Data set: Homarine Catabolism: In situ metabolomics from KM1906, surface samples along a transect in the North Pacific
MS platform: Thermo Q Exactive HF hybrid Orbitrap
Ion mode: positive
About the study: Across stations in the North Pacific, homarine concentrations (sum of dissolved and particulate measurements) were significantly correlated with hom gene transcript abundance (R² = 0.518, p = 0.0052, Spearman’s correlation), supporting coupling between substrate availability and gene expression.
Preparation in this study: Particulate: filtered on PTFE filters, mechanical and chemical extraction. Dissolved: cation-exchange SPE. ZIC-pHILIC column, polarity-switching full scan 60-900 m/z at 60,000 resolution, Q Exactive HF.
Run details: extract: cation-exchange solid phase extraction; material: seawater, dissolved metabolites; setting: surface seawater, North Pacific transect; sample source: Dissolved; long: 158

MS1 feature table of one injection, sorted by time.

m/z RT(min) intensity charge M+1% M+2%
71.050 11.86 1.9e4 - - -
136.062 11.86 1.7e4 - - -
122.060 11.86 1.6e4 - - -
188.128 11.87 1.6e4 - - -
313.984 11.89 2.2e4 - - -
125.082 11.89 1.8e4 - - -
102.055 11.89 1.7e4 - - -
280.900 11.90 3.1e4 - - -
84.045 11.90 2.6e4 - - -
73.085 11.90 2.0e4 - - -
135.067 11.90 1.7e4 - - -
212.033 11.90 1.6e4 - - -
220.926 11.92 2.2e4 - - -
354.939 11.92 1.9e4 - - -
252.046 11.92 1.8e4 - - -
117.103 11.92 1.7e4 - - -
193.134 11.92 1.6e4 - - -
99.056 11.94 7.4e4 - - -
369.135 11.94 1.9e4 - - -
219.936 11.94 1.6e4 - - -
300.885 11.97 8.0e4 - - -
399.891 11.97 4.5e4 - - -
193.095 11.97 2.9e4 - - -
107.061 11.97 2.6e4 - - -
334.090 11.97 1.8e4 - - -
115.087 11.97 1.7e4 - - -
381.298 11.97 1.6e4 - - -
288.290 11.97 1.6e4 - - -
356.881 11.98 1.1e5 - - -
378.863 11.98 4.4e4 1 28 -
416.848 11.98 4.3e4 - - -
211.097 11.98 1.6e4 - - -
314.886 11.98 1.6e4 - - -
143.011 11.98 1.6e4 - - -
322.910 12.00 4.8e4 - - -
234.040 12.00 4.2e4 - - -
279.903 12.00 4.0e4 - - -
315.921 12.00 3.7e4 - - -
130.050 12.00 2.9e4 - - -
477.869 12.00 1.9e4 - - -
253.946 12.00 1.7e4 - - -
110.060 12.00 1.7e4 - - -
170.154 12.00 1.6e4 - - -
304.248 12.00 1.5e4 - - -
294.972 12.01 5.6e4 - - -
192.024 12.01 2.7e4 - - -
274.894 12.01 2.4e4 - - -
457.880 12.01 2.0e4 - - -
360.852 12.01 1.9e4 - - -
98.061 12.01 1.8e4 - - -
458.913 12.01 1.7e4 - - -
168.946 12.03 6.6e4 - - -
240.918 12.03 5.7e4 - - -
168.029 12.03 4.2e4 - - -
338.870 12.03 4.2e4 - - -
357.880 12.03 2.8e4 - - -
413.872 12.03 2.0e4 - - -
100.040 12.03 1.5e4 - - -
358.201 12.03 1.5e4 - - -
180.045 12.04 8.6e4 - - -
478.866 12.04 6.5e4 - - -
105.043 12.04 6.2e4 - - -
353.906 12.04 3.2e4 - - -
106.972 12.04 2.2e4 - - -
230.248 12.04 1.9e4 - - -
374.854 12.04 1.9e4 - - -
261.952 12.04 1.9e4 - - -
480.863 12.04 1.7e4 - - -
218.936 12.06 1.2e5 - - -
456.883 12.06 1.8e4 - - -
356.280 12.06 1.8e4 - - -
476.892 12.06 1.7e4 - - -
315.947 12.08 2.0e4 - - -
452.881 12.08 1.7e4 - - -
183.975 12.08 1.7e4 - - -
153.077 12.08 1.6e4 - - -
210.040 12.09 6.9e4 - - -
176.103 12.09 3.4e4 - - -
479.864 12.09 2.2e4 - - -
159.077 12.11 2.7e4 - - -
198.085 12.11 2.5e4 - - -
136.950 12.11 2.4e4 - - -
203.956 12.12 4.4e4 - - -
162.053 12.12 2.1e4 - - -
474.997 12.12 1.6e4 - - -
202.922 12.18 6.5e4 - - -
438.829 12.18 3.4e4 - - -
178.009 12.18 3.0e4 - - -
227.267 12.18 1.8e4 - - -
268.893 12.20 2.3e4 - - -
166.065 12.20 1.9e4 - - -
234.918 12.22 5.6e4 - - -
134.045 12.22 5.1e4 - - -
122.007 12.22 2.8e4 - - -
211.993 12.22 2.2e4 - - -
380.859 12.22 1.9e4 - - -
275.928 12.23 4.9e4 - - -
122.072 12.23 1.9e4 - - -
162.929 12.25 7.0e4 - - -
398.913 12.25 2.0e4 - - -
